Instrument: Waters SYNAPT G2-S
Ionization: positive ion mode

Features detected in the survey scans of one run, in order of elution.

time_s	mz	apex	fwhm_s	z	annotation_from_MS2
493	789.0466	9.6e3	25	1
493	751.0913	8.8e3	20	1
493	523.0452	5.4e3	28	-
493	273.0179	4.7e3	28	-
493	398.0197	4.3e3	17	1
493	664.0312	2.9e3	28	1
493	770.0691	2.8e3	15	1
493	401.2477	2.1e3	15	-
493	157.0974	1.9e3	20	-
496	188.1283	1.1e4	20	1
496	132.1023	7.0e3	20	-
496	398.0315	6.7e3	32	1
496	144.1385	3.5e3	20	-
496	114.0916	3.2e3	15	-
496	188.1758	1.9e3	20	-
500	311.1593	5.1e4	15	1
500	174.1239	7.1e3	15	-
504	123.0557	2.2e4	17	-
504	130.0866	7.8e3	17	-
504	168.0439	4.0e3	17	-
508	248.1492	1.3e6	16	1
508	189.0760	4.6e4	21	1
508	157.0611	2.6e4	16	1
508	111.0558	2.1e4	16	-
508	203.0526	1.6e4	21	-
508	103.0394	8.6e3	16	-
513	198.0872	2.3e4	12	-
513	110.0719	1.3e4	12	-
513	156.0768	6.0e3	12	-
516	162.1125	7.3e3	16	-
516	116.0712	6.9e3	16	-
516	219.0259	4.1e3	20	-
516	173.0923	2.5e3	20	-
521	134.0815	1.6e4	25	1
524	204.1345	9.7e5	20	1
524	158.1290	5.4e4	20	1
524	242.0899	2.1e3	15	-
528	160.9016	3.2e3	45	-
528	117.0551	3.1e3	28	-
533	186.1062	2.4e5	17	1	C8H16N3S+
533	268.0514	1.8e5	17	1
533	230.0958	1.4e5	17	1	C9H16N3O2S+
533	127.0329	4.1e4	17	1
533	176.1284	3.4e4	20	1
533	457.1673	3.3e4	20	1
533	164.9884	2.9e4	17	-
533	306.0071	1.9e4	17	1
533	459.1814	1.7e4	13	-
533	301.1752	1.7e4	17	1
533	184.0903	1.6e4	20	1
533	495.1230	1.4e4	17	-
533	180.9832	1.3e4	17	-
533	224.0618	9.1e3	17	-
533	246.9338	6.1e3	17	-
533	284.8897	5.9e3	17	-
533	208.9782	5.5e3	17	-
533	310.1149	4.0e3	17	-
533	326.1098	3.8e3	17	-
533	209.0381	3.7e3	17	-
533	398.0942	3.6e3	17	-
533	245.1065	3.6e3	20	-
533	166.9862	3.3e3	17	-
533	454.6966	3.0e3	25	-
533	283.0622	2.8e3	20	-
533	252.0778	2.6e3	13	-
533	228.0799	2.1e3	20	-
536	176.8756	1.1e5	32	1
536	297.1439	3.1e4	17	-
536	452.6981	5.6e3	25	-
536	779.1470	5.5e3	32	1
536	314.7866	4.7e3	28	-
536	370.7529	4.1e3	28	-
536	705.1306	3.2e3	32	1
536	508.6650	2.4e3	25	-
536	316.7852	1.9e3	25	-
541	245.1606	1.8e4	21	1
541	590.6092	2.6e3	25	1
544	160.0973	4.7e4	24	1
544	100.0763	4.3e3	24	-
544	344.2062	3.5e3	12	-
544	226.1073	2.3e3	25	-
549	241.1544	2.2e4	90	1
549	194.1177	1.9e3	61	-
553	143.0820	1.6e5	17	1
553	275.1599	5.2e4	17	1
553	417.2448	1.1e4	17	1
553	101.0717	4.2e3	17	-
553	157.0495	2.8e3	15	-
553	270.0645	2.6e3	12	-
556	155.0816	7.9e3	20	-
556	192.1231	6.0e3	20	-
556	299.1169	2.9e3	17	-
561	186.1122	1.6e4	20	1	C9H16NO3+
561	255.1272	9.9e3	17	-
561	169.1339	2.9e3	37	-
561	178.1074	2.7e3	17	-
561	189.1595	1.9e3	28	-
565	190.1187	5.2e4	17	-
565	129.0662	1.9e4	17	-
565	215.1392	4.5e3	20	-
565	132.1024	4.4e3	17	-
565	134.0817	3.8e3	17	-
565	240.2319	3.7e3	21	-
565	213.1237	3.4e3	17	-
565	318.1905	3.3e3	17	-
565	126.0915	3.1e3	21	-
565	251.1390	3.1e3	17	-
565	194.1537	2.9e3	24	-
565	245.1502	2.8e3	20	-
565	255.0907	1.9e3	52	-
569	154.1341	3.8e4	17	-
569	198.1238	1.7e4	17	-
569	170.0924	7.4e3	13	-
569	124.0873	6.9e3	17	-
569	189.1234	4.2e3	25	-
569	216.1229	2.6e3	17	-
573	469.0952	3.6e4	13	-
573	137.0463	6.7e3	20	-
573	351.0682	3.9e3	13	-
578	162.4121	3.9e3	20	-
578	162.4447	1.9e3	20	-
581	162.1131	3.3e6	23	1	C7H16NO3+
581	103.0396	2.1e5	23	1
581	102.0920	5.1e4	23	1
581	162.3990	1.9e3	20	-
581	162.3756	1.9e3	20	-
584	170.0331	4.6e3	20	-
584	162.4577	2.7e3	23	-
584	162.4490	2.4e3	20	-
584	203.1394	2.2e3	20	-
589	132.0773	7.5e4	20	1
589	267.1333	2.0e3	16	-
593	190.1438	6.2e4	16	1
593	302.1599	4.6e3	12	-
593	318.1909	4.1e3	13	-
593	144.1023	3.8e3	20	-
593	144.1387	2.1e3	17	-
597	835.2359	5.0e3	271	-
597	100.0762	4.2e3	20	-
597	245.1130	3.6e3	17	-
597	192.1233	3.5e3	28	1
601	190.1188	2.1e4	17	-
601	118.0868	9.9e3	24	1
601	144.1136	4.3e3	12	-
606	304.1751	1.5e5	12	1
606	146.0929	4.4e4	20	1
606	130.0505	4.1e4	15	-
606	385.1279	4.0e4	12	1	C14H21N6O5S+
606	136.0623	1.2e4	15	1
606	745.4168	9.6e3	12	-
606	250.0739	7.9e3	12	-
606	222.9885	6.0e3	15	-
606	124.0874	5.3e3	33	-
606	185.0327	5.2e3	15	-
606	170.0927	5.0e3	40	1
606	128.0822	3.3e3	20	-
606	147.0768	3.2e3	15	-
606	207.0145	2.8e3	15	-
606	316.1749	2.7e3	24	-
606	104.0711	2.3e3	15	-
606	337.1795	2.2e3	12	-
609	229.1547	1.3e5	17	1	C11H21N2O3+
609	129.0666	5.0e3	20	-
609	175.1081	2.9e3	17	-
609	205.1180	2.9e3	15	-
613	176.1032	2.7e5	15	1
613	359.2031	5.3e4	15	-
613	110.0718	5.0e4	24	1
613	130.0979	4.0e4	15	-
613	156.0772	3.1e4	24	1	C6H9N3O2 [M+H]+
613	231.1703	1.9e4	15	-
613	276.1546	9.3e3	15	-
613	134.0817	8.2e3	15	-
613	216.1230	7.2e3	20	-
613	213.1233	4.5e3	40	1
613	236.1487	4.3e3	20	-
613	117.0550	2.7e3	12	-
613	422.1046	2.2e3	17	-
618	334.1853	2.0e4	21	-
618	224.1284	2.7e3	20	-
618	231.9883	2.3e3	17	-
618	259.1653	2.2e3	25	-
621	146.1181	7.7e4	17	1
621	217.1295	2.8e4	17	-
621	248.1128	2.0e4	12	-
621	288.2278	7.0e3	17	-
621	269.1495	6.2e3	20	-
621	123.0558	3.8e3	53	-
621	302.1595	2.6e3	13	-
626	332.1699	1.3e4	17	-
626	306.1543	5.1e3	17	-
626	171.1133	4.9e3	17	-
626	160.1085	2.4e3	17	-
626	173.0921	1.9e3	12	-
629	290.1594	9.0e4	17	1
629	176.1286	1.6e4	20	1
629	288.1437	4.0e3	20	-
634	160.1335	4.7e5	15	1
634	101.0602	4.2e4	15	1
638	276.1438	1.1e5	20	1
